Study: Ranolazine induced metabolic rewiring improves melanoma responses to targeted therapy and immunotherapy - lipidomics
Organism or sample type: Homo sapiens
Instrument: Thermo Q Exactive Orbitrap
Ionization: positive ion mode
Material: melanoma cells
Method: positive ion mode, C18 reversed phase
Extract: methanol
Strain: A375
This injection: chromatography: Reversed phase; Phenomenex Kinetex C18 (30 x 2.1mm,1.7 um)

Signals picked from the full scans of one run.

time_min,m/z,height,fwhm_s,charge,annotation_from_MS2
0.21,374.0368,1.2e6,6,-,
0.21,330.0729,1.1e6,4,-,
0.21,352.0548,9.4e5,5,-,
0.21,382.8653,6.7e5,17,-,
0.21,192.0243,5.2e5,11,-,
0.22,164.9300,3.6e7,12,-,
0.22,142.9481,8.0e6,16,-,
0.22,258.8177,7.7e6,3,-,
0.22,430.6965,7.4e6,3,-,
0.22,490.6522,5.1e6,3,-,
0.22,488.6551,4.4e6,3,-,
0.22,434.6906,4.0e6,3,-,
0.22,396.7823,3.9e6,5,-,
0.22,370.7409,3.6e6,3,-,
0.22,136.0618,3.3e6,5,-,C5H6N5+
0.22,138.9064,2.7e6,3,-,
0.22,454.7408,2.4e6,5,-,
0.22,398.7792,2.3e6,5,-,
0.22,140.9034,2.1e6,3,-,
0.22,512.6999,1.7e6,5,-,
0.22,514.6969,1.6e6,5,-,
0.22,452.7438,1.3e6,5,-,
0.22,272.7945,1.2e6,5,-,
0.22,414.7355,9.4e5,5,-,
0.22,472.6941,6.8e5,5,-,
0.22,474.6916,6.0e5,5,-,
0.22,470.6971,5.8e5,5,-,
0.22,261.1308,5.3e5,7,-,
0.22,416.7326,5.1e5,7,-,
0.22,217.1046,4.6e5,31,-,
0.24,220.9095,1.4e7,6,-,
0.24,222.9064,9.3e6,6,-,
0.24,442.8741,5.7e6,7,-,
0.24,444.8710,5.4e6,7,-,
0.24,302.8290,5.2e6,8,-,
0.24,420.8266,4.9e6,6,-,
0.24,418.8296,4.0e6,5,-,
0.24,280.8649,3.8e6,5,-,
0.24,278.8680,3.7e6,5,-,
0.24,304.8261,3.1e6,8,-,
0.24,502.8297,3.1e6,6,-,
0.24,302.9125,2.9e6,8,-,
0.24,478.7853,2.7e6,5,-,
0.24,360.8710,2.6e6,6,-,
0.24,362.8680,2.5e6,6,-,
0.24,500.8328,2.4e6,6,-,
0.24,422.8237,2.4e6,5,-,
0.24,584.8333,2.3e6,7,-,
0.24,338.8232,2.2e6,5,-,
0.24,560.7887,2.2e6,5,-,
0.24,394.7853,2.2e6,5,-,
0.24,456.7377,2.0e6,5,-,
0.24,304.9095,1.9e6,7,-,
0.24,536.7440,1.8e6,5,-,
0.24,480.7825,1.8e6,5,-,
0.24,582.8359,1.8e6,7,-,
0.24,476.7885,1.7e6,5,-,
0.24,642.7915,1.7e6,6,-,
0.24,446.8683,1.6e6,7,-,
0.24,224.9035,1.6e6,5,-,
0.24,336.8266,1.6e6,5,-,
0.24,538.7411,1.6e6,5,-,
0.24,362.7846,1.5e6,8,-,
0.24,618.7472,1.5e6,5,-,
0.24,504.8272,1.5e6,6,-,
0.24,360.7877,1.4e6,8,-,
0.24,562.7858,1.4e6,6,-,
0.24,558.7915,1.3e6,6,-,
0.24,594.7030,1.3e6,5,-,
0.24,596.7004,1.2e6,5,-,
0.24,620.7442,1.2e6,5,-,
0.24,282.8618,1.2e6,5,-,
0.24,301.1411,1.2e6,28,-,
0.24,586.8305,1.1e6,6,-,
0.24,640.7942,1.1e6,5,-,
0.24,644.7883,1.1e6,5,-,
0.24,534.7471,1.0e6,5,-,
0.24,340.8196,1.0e6,5,-,
0.24,700.7511,9.3e5,5,-,
0.24,676.7069,8.7e5,5,-,
0.24,356.7768,8.6e5,6,-,
0.24,364.8651,8.4e5,6,-,
0.24,560.7050,8.4e5,5,-,
0.24,478.7021,8.3e5,6,-,
0.24,238.8624,8.3e5,11,-,
0.24,412.7382,8.3e5,5,-,
0.24,616.7501,8.0e5,5,-,
0.24,480.7647,7.8e5,7,-,
0.24,436.8010,7.7e5,7,-,
0.24,296.8210,7.2e5,9,-,
0.24,758.7079,7.1e5,5,-,
0.24,354.7802,7.0e5,9,-,
0.24,420.7432,6.9e5,6,-,
0.24,434.8035,5.8e5,6,-,
0.24,478.7674,5.7e5,6,-,
0.24,418.7465,5.6e5,8,-,
0.24,364.7817,5.4e5,8,-,
0.24,306.8232,5.2e5,9,-,
0.24,476.7052,5.1e5,6,-,
0.24,480.6989,5.1e5,6,-,
